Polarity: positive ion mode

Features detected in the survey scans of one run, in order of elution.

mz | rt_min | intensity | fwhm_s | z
570.591 | 16.75 | 5.3e1 | 3 | -
412.382 | 16.75 | 4.6e1 | 11 | -
406.333 | 16.75 | 4.0e1 | 5 | -
607.579 | 16.76 | 1.6e2 | 7 | -
629.536 | 16.76 | 1.2e2 | 8 | -
569.565 | 16.76 | 9.8e1 | 9 | -
726.619 | 16.76 | 9.1e1 | 6 | -
609.584 | 16.77 | 1.3e2 | 6 | -
517.429 | 16.77 | 1.1e2 | 12 | -
701.572 | 16.77 | 9.1e1 | 4 | -
728.563 | 16.77 | 7.8e1 | 5 | -
411.356 | 16.77 | 7.0e1 | 27 | -
555.448 | 16.77 | 6.7e1 | 6 | -
426.392 | 16.77 | 6.2e1 | 7 | -
456.433 | 16.77 | 5.9e1 | 11 | -
716.527 | 16.77 | 5.2e1 | 5 | -
542.554 | 16.77 | 4.8e1 | 9 | -
832.634 | 16.77 | 4.7e1 | 8 | -
414.276 | 16.77 | 4.2e1 | 5 | -
565.525 | 16.78 | 1.5e2 | 7 | -
613.510 | 16.78 | 1.2e2 | 5 | -
674.634 | 16.78 | 1.2e2 | 7 | -
617.567 | 16.78 | 1.1e2 | 10 | -
669.576 | 16.78 | 7.7e1 | 3 | -
474.384 | 16.78 | 7.6e1 | 10 | -
689.633 | 16.78 | 5.7e1 | 7 | -
704.518 | 16.78 | 4.6e1 | 5 | -
690.526 | 16.78 | 3.7e1 | 2 | -
363.289 | 16.78 | 3.7e1 | 5 | -
660.618 | 16.79 | 1.4e2 | 16 | -
631.575 | 16.79 | 1.1e2 | 9 | -
437.367 | 16.79 | 1.0e2 | 20 | -
742.588 | 16.79 | 8.3e1 | 3 | -
501.403 | 16.79 | 7.9e1 | 5 | -
511.393 | 16.79 | 6.0e1 | 6 | -
705.647 | 16.79 | 5.8e1 | 6 | -
802.613 | 16.79 | 3.9e1 | 8 | -
702.664 | 16.79 | 9.4e1 | 14 | -
501.394 | 16.79 | 8.5e1 | 15 | -
652.551 | 16.79 | 7.8e1 | 3 | -
569.575 | 16.79 | 7.7e1 | 3 | -
500.392 | 16.79 | 5.9e1 | 5 | -
182.190 | 16.79 | 3.6e1 | 13 | -
349.291 | 16.79 | 3.5e1 | 4 | -
642.568 | 16.80 | 1.3e2 | 10 | -
589.530 | 16.80 | 1.2e2 | 6 | -
671.568 | 16.80 | 1.0e2 | 7 | -
851.228 | 16.80 | 9.0e1 | 6 | 1
541.535 | 16.80 | 8.2e1 | 14 | -
354.290 | 16.80 | 5.8e1 | 4 | -
790.557 | 16.80 | 5.8e1 | 5 | -
611.619 | 16.80 | 5.4e1 | 3 | -
505.432 | 16.81 | 1.2e2 | 3 | -
585.488 | 16.81 | 1.1e2 | 11 | -
527.418 | 16.81 | 1.0e2 | 10 | -
850.221 | 16.81 | 9.9e1 | 6 | -
540.421 | 16.81 | 8.9e1 | 9 | -
425.363 | 16.81 | 8.9e1 | 10 | -
489.405 | 16.81 | 8.9e1 | 7 | -
583.581 | 16.81 | 8.1e1 | 4 | -
718.684 | 16.81 | 5.7e1 | 7 | -
336.282 | 16.81 | 4.1e1 | 3 | -
516.435 | 16.82 | 1.2e2 | 24 | -
490.423 | 16.82 | 1.2e2 | 10 | -
451.385 | 16.82 | 1.1e2 | 5 | -
704.673 | 16.82 | 9.2e1 | 8 | -
422.358 | 16.82 | 8.6e1 | 10 | -
611.505 | 16.82 | 7.4e1 | 4 | -
514.426 | 16.82 | 6.9e1 | 9 | -
673.619 | 16.82 | 6.7e1 | 7 | -
681.567 | 16.82 | 6.4e1 | 5 | -
556.567 | 16.82 | 5.6e1 | 5 | -
369.316 | 16.82 | 5.2e1 | 6 | -
510.383 | 16.82 | 3.5e1 | 3 | -
563.507 | 16.83 | 1.5e2 | 6 | -
543.438 | 16.83 | 1.2e2 | 13 | -
503.411 | 16.83 | 1.1e2 | 4 | -
654.565 | 16.83 | 1.1e2 | 11 | -
665.659 | 16.83 | 6.5e1 | 4 | -
421.343 | 16.83 | 5.6e1 | 9 | -
730.688 | 16.83 | 5.5e1 | 3 | -
511.383 | 16.83 | 4.9e1 | 6 | -
442.429 | 16.83 | 4.8e1 | 6 | -
349.285 | 16.83 | 3.8e1 | 4 | -
486.486 | 16.83 | 3.5e1 | 5 | -
640.558 | 16.84 | 1.5e2 | 13 | -
410.345 | 16.84 | 1.5e2 | 16 | -
587.490 | 16.84 | 1.2e2 | 4 | -
463.388 | 16.84 | 1.1e2 | 10 | -
530.443 | 16.84 | 1.1e2 | 4 | -
513.401 | 16.84 | 9.6e1 | 5 | -
419.322 | 16.84 | 6.2e1 | 4 | -
102.091 | 16.84 | 5.9e1 | 5 | -
433.340 | 16.84 | 5.4e1 | 6 | -
531.430 | 16.84 | 1.4e2 | 6 | -
495.452 | 16.84 | 1.2e2 | 7 | -
688.634 | 16.84 | 1.2e2 | 3 | -
652.649 | 16.84 | 1.2e2 | 14 | -
672.612 | 16.84 | 1.1e2 | 9 | -
645.589 | 16.84 | 1.0e2 | 6 | -
627.525 | 16.84 | 9.9e1 | 4 | -
502.424 | 16.84 | 9.7e1 | 7 | -
453.402 | 16.84 | 9.5e1 | 15 | -
483.453 | 16.84 | 8.8e1 | 4 | -
408.357 | 16.84 | 7.8e1 | 7 | -
500.404 | 16.84 | 7.4e1 | 6 | -
474.390 | 16.84 | 6.7e1 | 4 | -
497.372 | 16.84 | 6.6e1 | 8 | -
397.333 | 16.84 | 6.2e1 | 9 | -
557.081 | 16.84 | 4.7e1 | 3 | -
383.325 | 16.84 | 4.4e1 | 4 | -
485.482 | 16.84 | 3.7e1 | 5 | -
540.151 | 16.85 | 1.3e2 | 5 | -
635.605 | 16.85 | 1.2e2 | 16 | -
527.412 | 16.85 | 1.1e2 | 4 | -
499.389 | 16.85 | 1.0e2 | 15 | -
550.173 | 16.85 | 8.7e1 | 7 | -
555.441 | 16.85 | 7.9e1 | 3 | -
519.128 | 16.85 | 6.5e1 | 6 | -
428.403 | 16.85 | 4.3e1 | 5 | -
525.494 | 16.86 | 1.4e2 | 5 | -
545.455 | 16.86 | 1.1e2 | 4 | -
714.601 | 16.86 | 1.0e2 | 7 | -
647.598 | 16.86 | 9.8e1 | 6 | -
540.432 | 16.86 | 8.8e1 | 8 | -
703.536 | 16.86 | 8.2e1 | 7 | -
554.441 | 16.86 | 8.1e1 | 6 | -
582.472 | 16.86 | 8.0e1 | 4 | -
705.509 | 16.86 | 6.4e1 | 3 | -
369.312 | 16.86 | 5.1e1 | 19 | -
382.323 | 16.86 | 5.0e1 | 4 | -
789.587 | 16.86 | 4.5e1 | 5 | -
654.577 | 16.87 | 1.3e2 | 6 | -
726.601 | 16.87 | 9.1e1 | 6 | -
659.604 | 16.87 | 7.4e1 | 4 | -
663.466 | 16.87 | 6.8e1 | 5 | -
677.658 | 16.87 | 6.7e1 | 6 | -
533.361 | 16.87 | 6.3e1 | 4 | -
621.586 | 16.88 | 1.4e2 | 10 | -
569.457 | 16.88 | 1.0e2 | 10 | -
394.331 | 16.88 | 8.4e1 | 16 | -
499.384 | 16.88 | 8.1e1 | 3 | -
744.556 | 16.88 | 8.0e1 | 3 | -
612.174 | 16.88 | 7.0e1 | 3 | -
367.309 | 16.88 | 6.5e1 | 3 | -
583.458 | 16.88 | 5.9e1 | 3 | -
732.700 | 16.88 | 5.3e1 | 5 | -
653.658 | 16.88 | 4.6e1 | 13 | -
547.479 | 16.89 | 1.2e2 | 3 | -
637.614 | 16.89 | 1.0e2 | 7 | -
366.313 | 16.89 | 9.2e1 | 5 | -
515.416 | 16.89 | 9.1e1 | 6 | -
788.588 | 16.89 | 6.2e1 | 4 | -
730.559 | 16.89 | 4.9e1 | 4 | -
705.679 | 16.89 | 4.4e1 | 4 | -
666.622 | 16.90 | 1.4e2 | 5 | -
493.425 | 16.90 | 1.2e2 | 4 | -
567.553 | 16.90 | 1.1e2 | 3 | -
465.397 | 16.90 | 1.0e2 | 3 | -
617.568 | 16.90 | 1.0e2 | 3 | -
651.627 | 16.90 | 8.9e1 | 4 | -
413.264 | 16.90 | 8.3e1 | 8 | -
710.629 | 16.90 | 8.2e1 | 4 | -
426.391 | 16.90 | 7.1e1 | 6 | -
533.351 | 16.90 | 6.6e1 | 9 | -
368.307 | 16.90 | 6.0e1 | 6 | -
647.591 | 16.90 | 1.2e2 | 3 | -
561.498 | 16.90 | 1.1e2 | 3 | -
451.382 | 16.90 | 1.1e2 | 4 | -
555.435 | 16.90 | 7.8e1 | 3 | -
422.368 | 16.90 | 7.4e1 | 4 | -
354.286 | 16.90 | 5.8e1 | 8 | -
385.280 | 16.90 | 4.3e1 | 5 | -
103.958 | 16.90 | 3.8e1 | 7 | -
565.530 | 16.91 | 1.5e2 | 5 | -
698.597 | 16.91 | 1.4e2 | 6 | -
357.257 | 16.91 | 1.4e2 | 26 | -
625.621 | 16.91 | 7.4e1 | 4 | -
652.549 | 16.91 | 6.8e1 | 3 | -
706.692 | 16.91 | 6.7e1 | 2 | -
704.509 | 16.91 | 5.5e1 | 4 | -
716.540 | 16.91 | 5.4e1 | 4 | -
499.493 | 16.91 | 4.9e1 | 6 | -
458.361 | 16.91 | 4.9e1 | 12 | -
500.504 | 16.91 | 4.6e1 | 12 | -
445.314 | 16.92 | 1.5e2 | 43 | -
603.543 | 16.92 | 1.4e2 | 14 | -
740.637 | 16.92 | 8.1e1 | 7 | -
460.364 | 16.92 | 7.0e1 | 4 | -
556.562 | 16.92 | 6.8e1 | 4 | -
790.574 | 16.92 | 6.0e1 | 8 | -
732.715 | 16.92 | 3.7e1 | 5 | -
464.413 | 16.93 | 1.3e2 | 4 | -
469.361 | 16.93 | 8.3e1 | 4 | -
570.576 | 16.93 | 7.0e1 | 4 | -
730.534 | 16.93 | 4.8e1 | 4 | -
215.125 | 16.93 | 3.8e1 | 6 | -
584.486 | 16.94 | 1.4e2 | 18 | -
502.413 | 16.94 | 1.0e2 | 6 | -
789.448 | 16.94 | 9.6e1 | 4 | -
